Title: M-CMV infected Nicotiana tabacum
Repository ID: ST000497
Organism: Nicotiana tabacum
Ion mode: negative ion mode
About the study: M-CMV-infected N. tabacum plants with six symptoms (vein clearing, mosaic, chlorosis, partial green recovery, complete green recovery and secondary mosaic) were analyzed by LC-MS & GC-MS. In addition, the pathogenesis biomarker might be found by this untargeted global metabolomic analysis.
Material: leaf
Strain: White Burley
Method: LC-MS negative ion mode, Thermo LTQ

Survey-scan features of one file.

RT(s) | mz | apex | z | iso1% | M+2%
82 | 303.0 | 1.3e3 | - | - | -
82 | 558.9 | 1.2e3 | - | - | -
82 | 478.0 | 1.0e3 | 1 | 40 | -
82 | 659.3 | 8.9e2 | - | - | -
82 | 681.1 | 7.1e2 | - | - | -
83 | 399.2 | 5.8e3 | 1 | 27 | 18
83 | 522.5 | 2.6e3 | - | - | -
83 | 533.2 | 1.9e3 | 1 | 20 | -
83 | 285.2 | 1.9e3 | - | - | -
83 | 549.2 | 1.4e3 | - | - | -
83 | 776.9 | 1.1e3 | - | - | -
83 | 521.5 | 9.9e2 | - | - | -
83 | 405.0 | 7.8e2 | - | - | -
83 | 194.9 | 6.5e3 | - | - | -
83 | 267.0 | 3.9e3 | 1 | 12 | -
83 | 250.9 | 2.4e3 | - | - | -
83 | 323.2 | 2.2e3 | - | - | -
83 | 423.2 | 1.4e3 | - | - | -
83 | 439.3 | 1.2e3 | - | - | -
83 | 265.1 | 1.1e3 | - | - | -
83 | 497.2 | 7.7e2 | - | - | -
84 | 131.1 | 5.2e3 | - | - | -
84 | 205.0 | 4.0e3 | - | - | -
84 | 194.1 | 1.7e3 | - | - | -
84 | 381.3 | 8.2e2 | - | - | -
84 | 344.0 | 2.6e3 | - | - | -
84 | 345.2 | 1.1e3 | - | - | -
85 | 156.2 | 1.0e3 | - | - | -
85 | 236.4 | 3.1e3 | - | - | -
85 | 86.4 | 2.1e3 | - | - | -
85 | 359.1 | 1.2e3 | - | - | -
85 | 379.1 | 9.4e2 | - | - | -
86 | 192.1 | 3.0e3 | - | - | -
86 | 254.2 | 2.6e3 | - | - | -
86 | 325.2 | 2.0e3 | - | - | -
86 | 355.1 | 1.7e3 | - | - | -
86 | 727.2 | 1.4e3 | - | - | -
86 | 436.4 | 7.2e2 | - | - | -
86 | 302.0 | 1.5e3 | - | - | -
86 | 336.8 | 1.4e3 | - | - | -
86 | 317.7 | 1.2e3 | - | - | -
86 | 438.3 | 7.4e2 | - | - | -
86 | 280.1 | 1.4e3 | - | - | -
86 | 420.5 | 7.1e2 | - | - | -
87 | 88.2 | 5.9e3 | - | - | -
87 | 293.1 | 4.0e3 | - | - | -
87 | 421.3 | 2.8e3 | 1 | 29 | -
87 | 210.2 | 1.8e3 | - | - | -
87 | 382.1 | 1.5e3 | - | - | -
87 | 253.2 | 1.3e3 | - | - | -
87 | 140.0 | 1.2e3 | - | - | -
87 | 405.2 | 7.8e2 | - | - | -
87 | 514.3 | 7.1e2 | - | - | -
87 | 271.1 | 1.9e3 | - | - | -
87 | 326.5 | 1.5e3 | - | - | -
87 | 278.5 | 1.3e3 | - | - | -
88 | 665.1 | 9.7e2 | 1 | 33 | -
88 | 460.1 | 7.3e2 | - | - | -
88 | 281.2 | 4.5e3 | - | - | -
88 | 433.1 | 1.9e3 | 1 | 44 | -
88 | 277.1 | 1.2e3 | - | - | -
88 | 240.0 | 8.2e2 | - | - | -
89 | 301.1 | 2.5e3 | - | - | -
89 | 206.2 | 1.1e3 | - | - | -
89 | 513.2 | 8.5e2 | - | - | -
89 | 154.0 | 2.1e3 | - | - | -
89 | 577.0 | 1.2e3 | - | - | -
90 | 192.9 | 3.6e3 | - | - | -
90 | 329.9 | 7.1e2 | - | - | -
90 | 293.0 | 4.9e3 | - | - | -
90 | 500.1 | 3.2e3 | - | - | -
90 | 335.2 | 1.9e3 | 1 | 27 | -
91 | 245.0 | 2.5e3 | - | - | -
91 | 242.2 | 1.2e3 | - | - | -
91 | 307.0 | 8.1e2 | - | - | -
91 | 296.2 | 9.4e2 | - | - | -
91 | 383.1 | 8.5e2 | - | - | -
92 | 309.1 | 1.1e3 | - | - | -
92 | 890.6 | 7.2e2 | - | - | -
92 | 515.2 | 6.3e3 | 1 | 19 | -
92 | 267.1 | 3.5e3 | 1 | 25 | -
92 | 367.2 | 3.3e3 | - | - | -
92 | 257.2 | 2.4e3 | - | - | -
93 | 501.1 | 2.2e3 | 1 | 39 | 17
93 | 330.3 | 8.8e2 | - | - | -
93 | 343.1 | 2.1e3 | 1 | 26 | -
93 | 270.2 | 1.0e3 | - | - | -
94 | 382.2 | 2.5e3 | - | - | -
94 | 359.2 | 2.2e3 | 1 | 30 | -
94 | 236.2 | 1.6e3 | - | - | -
94 | 285.3 | 1.3e3 | - | - | -
94 | 727.3 | 3.8e3 | 1 | 24 | -
94 | 419.2 | 3.2e3 | - | - | -
94 | 371.0 | 9.8e2 | - | - | -
94 | 302.2 | 9.6e2 | - | - | -
94 | 423.2 | 9.1e2 | - | - | -
95 | 430.9 | 1.7e3 | - | - | -
95 | 468.9 | 1.6e3 | - | - | -
95 | 375.2 | 1.3e3 | 1 | 20 | -
95 | 220.1 | 7.8e2 | - | - | -
